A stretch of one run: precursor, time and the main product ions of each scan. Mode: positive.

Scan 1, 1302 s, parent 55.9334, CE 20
other peaks (≤ 25 %):
46.6046
main peaks (> 25 %):
53.9377,55.9328

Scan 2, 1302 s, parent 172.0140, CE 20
main peaks (> 25 %):
48.8213,55.9344,55.9463,60.6239,62.3095,64.8586,70.3761,78.2035,120.2403,133.2977,152.3660

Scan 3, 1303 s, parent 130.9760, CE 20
other peaks (≤ 25 %):
81.0278,110.1433
main peaks (> 25 %):
55.9334,59.9293,67.9324,105.0231

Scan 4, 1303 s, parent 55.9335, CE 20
other peaks (≤ 25 %):
53.5588
main peaks (> 25 %):
55.9333

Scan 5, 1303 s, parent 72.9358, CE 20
other peaks (≤ 25 %):
49.4869
main peaks (> 25 %):
55.9330,72.9363

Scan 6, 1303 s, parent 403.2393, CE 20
other peaks (≤ 25 %):
62.0468,109.9372,205.1735,249.9245
main peaks (> 25 %):
61.0395,62.0227,191.9924,256.8575,283.2737,284.0770,286.8173,297.2762,313.2909,403.2430

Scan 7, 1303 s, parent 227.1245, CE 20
other peaks (≤ 25 %):
73.0271,84.8957,116.8844,140.8583,152.9098,154.0879,167.8745,189.9465,216.0020,219.9328
main peaks (> 25 %):
45.0313

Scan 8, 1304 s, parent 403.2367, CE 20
other peaks (≤ 25 %):
51.9538,77.0817,102.1216,135.0509,147.8524,168.0863,175.0568,253.2101,260.7738
main peaks (> 25 %):
215.7844,229.8817,277.0976,316.0572,403.2410

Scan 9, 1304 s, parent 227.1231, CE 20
other peaks (≤ 25 %):
41.9623,45.9481,91.1168,125.8786,133.8445,153.1431,214.2500,223.0532
main peaks (> 25 %):
53.0382,82.0272,108.0423

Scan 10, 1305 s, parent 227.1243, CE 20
other peaks (≤ 25 %):
131.1668,148.1124,208.7597
main peaks (> 25 %):
51.0224,69.0335,84.9581,212.0404

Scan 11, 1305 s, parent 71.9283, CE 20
other peaks (≤ 25 %):
46.9076,53.8906,65.1424
main peaks (> 25 %):
55.9328

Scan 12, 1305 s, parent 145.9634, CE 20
other peaks (≤ 25 %):
56.9411,115.0075,132.0034,133.0166
main peaks (> 25 %):
72.9341,118.0699

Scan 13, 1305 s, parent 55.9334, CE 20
other peaks (≤ 25 %):
42.8569,50.2015
main peaks (> 25 %):
55.9333

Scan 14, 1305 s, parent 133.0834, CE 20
main peaks (> 25 %):
41.4851,42.2662,49.8014,53.5611,56.0922,56.7865,95.3139,102.0580,112.3664

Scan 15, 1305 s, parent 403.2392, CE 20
other peaks (≤ 25 %):
55.9333,109.9768,141.8657,150.9856,173.9700,236.8422,263.9522,272.8992,283.1240,290.8128
main peaks (> 25 %):
72.9387,172.9070,256.8719,403.2391

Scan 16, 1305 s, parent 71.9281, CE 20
other peaks (≤ 25 %):
45.2296,45.4635,61.9354,64.4542
main peaks (> 25 %):
55.9341

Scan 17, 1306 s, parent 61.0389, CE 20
main peaks (> 25 %):
46.1870

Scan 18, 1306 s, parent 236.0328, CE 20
other peaks (≤ 25 %):
107.1348,112.9863,160.2093,183.1950
main peaks (> 25 %):
60.9853,119.0836,133.9824,177.0044,177.9884

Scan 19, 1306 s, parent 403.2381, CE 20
other peaks (≤ 25 %):
64.9802,78.9503,92.1037,111.8472,129.8704,151.8698,167.9396,245.8810,277.1004,297.1059
main peaks (> 25 %):
159.9623,269.8959,328.9441,403.2384

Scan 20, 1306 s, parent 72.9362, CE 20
other peaks (≤ 25 %):
56.9325,72.9360
main peaks (> 25 %):
55.9330

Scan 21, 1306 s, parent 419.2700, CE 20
other peaks (≤ 25 %):
59.0688,68.8888,74.8978,80.9939,139.0139,176.9572,266.1413,270.1769,275.8043,321.1764,322.1997,332.8752
main peaks (> 25 %):
312.8259,419.2682

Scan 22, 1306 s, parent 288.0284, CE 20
other peaks (≤ 25 %):
40.9765,125.8645,136.1087,175.1857,219.0573,234.1344,242.1931
main peaks (> 25 %):
55.9344,166.9554,225.9374,227.9456,228.0006

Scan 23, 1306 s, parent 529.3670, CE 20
other peaks (≤ 25 %):
50.9526,61.9750,261.3071,281.7059,293.9471,323.9540
main peaks (> 25 %):
71.0842,255.1541,334.1520,350.8258,359.2018,360.7824,403.2256,445.2220

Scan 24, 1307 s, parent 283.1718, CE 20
other peaks (≤ 25 %):
41.0381,43.4516,55.0534,71.0855,71.9575,73.0272,89.0579,120.0678,144.9847,181.0022,241.9952
main peaks (> 25 %):
45.0327,58.0715,161.9545

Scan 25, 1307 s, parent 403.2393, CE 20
other peaks (≤ 25 %):
61.0376,167.1584,170.9163,177.0170,185.0421,187.1839,188.8865,238.1182,249.7456,282.9392,322.0869,336.1057
main peaks (> 25 %):
247.2430,403.2380

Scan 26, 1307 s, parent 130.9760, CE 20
main peaks (> 25 %):
49.5975,61.4219,66.3557,69.8247,76.4785,85.3394,98.9821

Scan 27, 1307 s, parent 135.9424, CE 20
main peaks (> 25 %):
42.2336,44.5966,50.8002,67.0128,73.4144,76.9603,87.3960,104.1519,109.3990,114.2402,117.2500,120.9480,122.8255,132.6253

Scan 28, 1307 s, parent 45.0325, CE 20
main peaks (> 25 %):
40.4810,41.3557

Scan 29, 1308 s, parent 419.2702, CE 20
other peaks (≤ 25 %):
60.0111,65.0004,83.9556,85.9795,119.8580,222.9687,225.8151,244.1151,244.9558,286.7936,291.6852,319.9101,359.2454
main peaks (> 25 %):
419.2691

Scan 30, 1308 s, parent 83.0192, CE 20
other peaks (≤ 25 %):
53.1661,61.4219,72.6113
main peaks (> 25 %):
71.9508

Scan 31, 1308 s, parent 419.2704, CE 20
other peaks (≤ 25 %):
165.9414,200.2550,291.8624,360.0445
main peaks (> 25 %):
46.0365,61.0370,114.9574,151.9048,164.1125,204.8567,216.9368,379.8316,405.6523,419.2693

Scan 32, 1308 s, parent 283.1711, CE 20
other peaks (≤ 25 %):
43.3056,44.0120,58.5240,62.5629,71.0845,85.5603,90.4340,94.8694,97.1021,112.8718,143.9402,217.5312
main peaks (> 25 %):
45.0328,55.0528

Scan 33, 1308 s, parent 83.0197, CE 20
main peaks (> 25 %):
45.8012,46.2212,63.4086,67.8492

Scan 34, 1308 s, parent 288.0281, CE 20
other peaks (≤ 25 %):
55.9340,68.0461
main peaks (> 25 %):
43.0400,71.0843,71.9287,80.0239,119.0270,143.9153,160.9538,173.8936,217.0023,228.2259,247.0551

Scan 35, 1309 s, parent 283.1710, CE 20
other peaks (≤ 25 %):
178.9165
main peaks (> 25 %):
43.0173,43.0538,44.0204,45.0347,45.0446,55.0517,57.0704,83.0849,121.0985,128.9585,133.9649,133.9830,209.1845

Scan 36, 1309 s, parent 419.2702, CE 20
other peaks (≤ 25 %):
40.9262,77.0265,94.0537,116.9983,189.0699,278.9273,281.8657,299.8042
main peaks (> 25 %):
61.0360,83.0095,268.8817,299.1512,377.2542,419.2720

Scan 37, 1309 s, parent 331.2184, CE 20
main peaks (> 25 %):
55.9336,57.0690,71.0822,125.9594,130.9762,132.9013,133.9099,141.9108,151.9108,178.9191,209.9581,226.9647,247.9608,331.2193

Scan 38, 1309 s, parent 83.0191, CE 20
main peaks (> 25 %):
46.1593,48.0425,50.7733,53.6348,72.1834,80.3953

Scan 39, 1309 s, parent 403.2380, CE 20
other peaks (≤ 25 %):
44.0587,52.9372,105.9529,196.0998,270.7766,277.1868,296.8835,306.9165,344.8524
main peaks (> 25 %):
238.8801,310.2877,335.9041,360.9026,403.2391

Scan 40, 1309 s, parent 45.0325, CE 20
main peaks (> 25 %):
42.2683

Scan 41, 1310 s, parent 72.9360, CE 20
other peaks (≤ 25 %):
53.3152,70.9521
main peaks (> 25 %):
55.9327

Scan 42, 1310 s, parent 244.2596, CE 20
other peaks (≤ 25 %):
88.0467,124.8650,128.0179,128.1708,128.9264,139.0139,183.9254,188.0871,236.1698
main peaks (> 25 %):
54.9471,225.0288

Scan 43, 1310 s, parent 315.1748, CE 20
other peaks (≤ 25 %):
42.9454,45.9737,243.2558
main peaks (> 25 %):
55.9324,69.0683,111.9782,144.9708,148.9230,168.9208,192.9042,196.9515,209.9334,237.9341,255.9456

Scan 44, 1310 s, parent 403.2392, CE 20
other peaks (≤ 25 %):
116.9575,164.1322,198.0834,242.2860,263.7672,282.9101,293.1312
main peaks (> 25 %):
57.0711,61.0394,191.9312,249.9571,279.9386,384.2796,403.2426

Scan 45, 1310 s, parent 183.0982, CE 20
other peaks (≤ 25 %):
43.8066,82.5630,91.6306,95.0685,95.5949,103.3834,133.6554,179.9398
main peaks (> 25 %):
45.0323

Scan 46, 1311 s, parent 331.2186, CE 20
main peaks (> 25 %):
41.0383,55.0537,55.9353,113.9465,148.9203,148.9843,149.9202,163.9771,168.9208,174.0065,191.9887,209.9583,227.9694,331.2166

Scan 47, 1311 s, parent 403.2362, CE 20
other peaks (≤ 25 %):
90.9489,102.0199,139.1066,158.8277,186.9088,221.2213,258.9041,350.9500,364.0730,374.9158
main peaks (> 25 %):
208.8754,209.0045

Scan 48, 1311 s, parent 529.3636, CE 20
other peaks (≤ 25 %):
229.8791,262.7267,314.9788,315.7686,380.2942,387.7539,392.0367
main peaks (> 25 %):
45.0323,165.9291,319.8955,342.8361,405.8553,423.7934,439.8072

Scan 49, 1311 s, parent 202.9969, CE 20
other peaks (≤ 25 %):
51.9628,100.0955,123.1148,184.0831
main peaks (> 25 %):
54.9445,55.9325,59.0470,72.9348

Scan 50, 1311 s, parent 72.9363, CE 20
other peaks (≤ 25 %):
50.6211,51.0817,56.9334,57.6514
main peaks (> 25 %):
55.9338

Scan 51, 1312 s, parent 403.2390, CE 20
other peaks (≤ 25 %):
60.0014,173.8569,201.7703,212.0243,249.8102,263.1090,263.2212,271.9106,303.8889
main peaks (> 25 %):
180.8455,201.8841,295.8883,345.2326,403.2385

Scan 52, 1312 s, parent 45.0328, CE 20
main peaks (> 25 %):
42.0130

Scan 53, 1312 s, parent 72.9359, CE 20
other peaks (≤ 25 %):
41.1618,46.0846,60.1963,60.5505,70.4763
main peaks (> 25 %):
55.9341,72.9359

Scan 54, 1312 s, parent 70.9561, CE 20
other peaks (≤ 25 %):
40.4010,42.3317,44.9563,45.0997,46.7205,52.2749,55.8770,60.1744,65.7528
main peaks (> 25 %):
55.9329

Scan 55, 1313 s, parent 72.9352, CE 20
other peaks (≤ 25 %):
40.1039,46.5638,61.6908,64.3155
main peaks (> 25 %):
55.9334,72.9371

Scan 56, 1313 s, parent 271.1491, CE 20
other peaks (≤ 25 %):
92.0614,121.1278,149.9053,167.9114
main peaks (> 25 %):
45.0332,45.0387,108.9192,132.9011,148.9874,150.9318,156.8884,165.8986,209.9654,218.9409

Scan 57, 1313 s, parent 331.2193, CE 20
main peaks (> 25 %):
41.0378,56.0570,61.0394,109.0987,113.9733,125.0438,132.9062,134.9706,145.9628,148.9858,150.9113,166.9317,168.9231,244.9155

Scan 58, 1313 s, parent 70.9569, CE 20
other peaks (≤ 25 %):
43.6642,43.9982,47.2527,51.2898,63.1361,67.1879,68.9815
main peaks (> 25 %):
55.9326

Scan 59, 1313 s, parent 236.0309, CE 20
other peaks (≤ 25 %):
48.9972,63.9705,110.0328,207.8863,217.1817
main peaks (> 25 %):
45.0322,117.9557,120.9691,163.9753,177.0065

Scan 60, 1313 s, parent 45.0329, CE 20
main peaks (> 25 %):
41.8504

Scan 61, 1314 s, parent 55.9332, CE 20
other peaks (≤ 25 %):
42.5744
main peaks (> 25 %):
55.9332

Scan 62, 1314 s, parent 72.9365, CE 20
other peaks (≤ 25 %):
50.8652,57.1079
main peaks (> 25 %):
55.9332

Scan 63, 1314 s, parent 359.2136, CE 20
other peaks (≤ 25 %):
53.9391,80.9713,91.0418,164.9911,165.0800
main peaks (> 25 %):
71.0834,166.9333,172.8764,184.8576,190.9221,245.9797,259.9141,298.8480,359.2103

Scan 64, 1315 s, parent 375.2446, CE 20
other peaks (≤ 25 %):
113.9482,148.8786,149.8948,164.8418,200.1304,225.9461,269.8690,270.9784,310.1553
main peaks (> 25 %):
375.2445

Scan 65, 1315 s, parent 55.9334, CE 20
other peaks (≤ 25 %):
41.1699,42.2990,42.7581,46.9421
main peaks (> 25 %):
55.9335

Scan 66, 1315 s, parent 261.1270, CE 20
other peaks (≤ 25 %):
57.0770,153.0497,159.8633,234.8721
main peaks (> 25 %):
72.9371,107.0458,112.9651,141.9559,159.9643,202.9618,261.1239

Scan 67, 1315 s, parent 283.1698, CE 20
other peaks (≤ 25 %):
43.0528,46.0360,48.8565,64.6082,67.0551,69.0679,112.9669,165.0104,191.9772,197.0522,197.0694
main peaks (> 25 %):
43.0176,45.0325,73.0270

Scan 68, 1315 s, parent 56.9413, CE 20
other peaks (≤ 25 %):
60.0367,63.2485,76.8997,80.0377,83.4193,86.9426,97.0402,101.3733,155.7997,158.0047,165.2012,167.5650
main peaks (> 25 %):
55.9353,57.9329

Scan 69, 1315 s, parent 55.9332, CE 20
main peaks (> 25 %):
55.9345,55.9449

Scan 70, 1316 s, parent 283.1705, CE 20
other peaks (≤ 25 %):
80.4164,95.9289,105.4423,124.1915,129.6251,140.9643,141.8543,141.9198,146.9534,176.9882,240.2730,241.5761
main peaks (> 25 %):
45.0323,205.9871

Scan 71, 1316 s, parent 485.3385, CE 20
main peaks (> 25 %):
45.0360,55.0520,91.0537,119.0869,121.0641,133.0839,165.0900,182.9991,274.9495,275.7827,359.2035,407.8753,416.8079,461.7360

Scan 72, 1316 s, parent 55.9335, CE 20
main peaks (> 25 %):
40.0163,47.8108,51.3123,55.9331

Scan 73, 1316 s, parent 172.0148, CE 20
other peaks (≤ 25 %):
43.0196,63.9303
main peaks (> 25 %):
41.0391,99.0165,152.9522

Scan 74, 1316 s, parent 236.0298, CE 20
main peaks (> 25 %):
92.9715,106.9909,139.8565,183.1290,192.9170,193.0611,204.0449,206.9695,225.2864,230.1366,232.1007

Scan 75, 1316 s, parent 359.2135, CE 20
other peaks (≤ 25 %):
45.9417,48.9862,62.0914,131.9817,165.8978
main peaks (> 25 %):
55.9346,97.0992,114.9569,129.9800,209.9374,231.9718,238.0379,241.9485,359.2150

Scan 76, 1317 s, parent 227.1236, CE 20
other peaks (≤ 25 %):
158.1154,170.1630,202.2215,211.8046
main peaks (> 25 %):
72.0435

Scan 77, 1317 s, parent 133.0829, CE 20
other peaks (≤ 25 %):
115.9347,125.1461,126.9424
main peaks (> 25 %):
55.9335,72.9352

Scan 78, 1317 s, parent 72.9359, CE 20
other peaks (≤ 25 %):
44.8047,48.5406,52.1352,65.0676,71.4057
main peaks (> 25 %):
55.9332

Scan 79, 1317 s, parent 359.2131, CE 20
other peaks (≤ 25 %):
49.9079,52.9990,61.9354,73.0553,93.9440,126.1468,148.9975,173.1488
main peaks (> 25 %):
98.9512,191.8426,209.9372,272.9069,276.8730,294.7216

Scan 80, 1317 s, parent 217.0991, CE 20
other peaks (≤ 25 %):
61.9651,105.9562,138.0926,181.0294
main peaks (> 25 %):
54.9457,55.9324,55.9815,56.9415,70.9560,100.9310,149.9790,217.1027

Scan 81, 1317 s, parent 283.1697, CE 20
main peaks (> 25 %):
45.0334,55.0527,57.0699,60.9643,61.0270,69.0689,73.0278,83.0837,88.0750,135.9804,144.9652,157.0991,169.1533,178.1631

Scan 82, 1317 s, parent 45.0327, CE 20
main peaks (> 25 %):
41.7061

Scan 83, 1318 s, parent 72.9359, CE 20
other peaks (≤ 25 %):
46.7957,47.5362,63.2960
main peaks (> 25 %):
55.9340

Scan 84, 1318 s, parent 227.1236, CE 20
other peaks (≤ 25 %):
51.9175,62.8890,64.0410,64.0510,95.8825,128.0890,135.0893,161.1656,208.0155
main peaks (> 25 %):
121.0607,210.8751

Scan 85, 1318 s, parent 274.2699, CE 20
other peaks (≤ 25 %):
70.9204,82.1067,129.8919,135.0107,168.0211,170.8320,203.9506,221.7406
main peaks (> 25 %):
45.0332,72.9368,156.9750,158.9206,160.0802,274.2685

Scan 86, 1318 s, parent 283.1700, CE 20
other peaks (≤ 25 %):
43.0164,73.0265,119.9672,184.9649
main peaks (> 25 %):
41.0373,45.0325,53.0004,71.0845,130.9204,136.9828,156.9964,180.9769,181.0315,196.9948

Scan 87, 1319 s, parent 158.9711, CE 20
other peaks (≤ 25 %):
70.9560,118.1435,121.1278
main peaks (> 25 %):
55.9341,56.9414

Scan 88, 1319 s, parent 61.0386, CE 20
main peaks (> 25 %):
45.2413

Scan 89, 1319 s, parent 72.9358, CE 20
other peaks (≤ 25 %):
48.6809,60.7561,70.7987,70.8648
main peaks (> 25 %):
55.9346,72.9369

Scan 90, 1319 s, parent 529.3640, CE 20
other peaks (≤ 25 %):
101.9565,182.9887,195.0228,235.8825,273.2444
main peaks (> 25 %):
45.0324,133.0856,147.0810,234.9036,316.8948,318.7856,443.7898,450.8779,458.8055

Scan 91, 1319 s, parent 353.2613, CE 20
other peaks (≤ 25 %):
95.9533,120.0043,130.9941,147.9461,353.2568
main peaks (> 25 %):
45.0429,61.0380,121.0620,132.9384,156.8842,234.0470,234.8844,250.8752,302.8801

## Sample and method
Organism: Homo sapiens
Mass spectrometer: Bruker TIMS tof MS
This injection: material: urine; extract: untreated raw urine; sample source: Urine; chromatography: Reversed phase; Bruker Intensity Solo 1.8 C18-2 (2.1 × 100 mm 1.8 μm 90 Å); factor: Metabolite peak Area
Project: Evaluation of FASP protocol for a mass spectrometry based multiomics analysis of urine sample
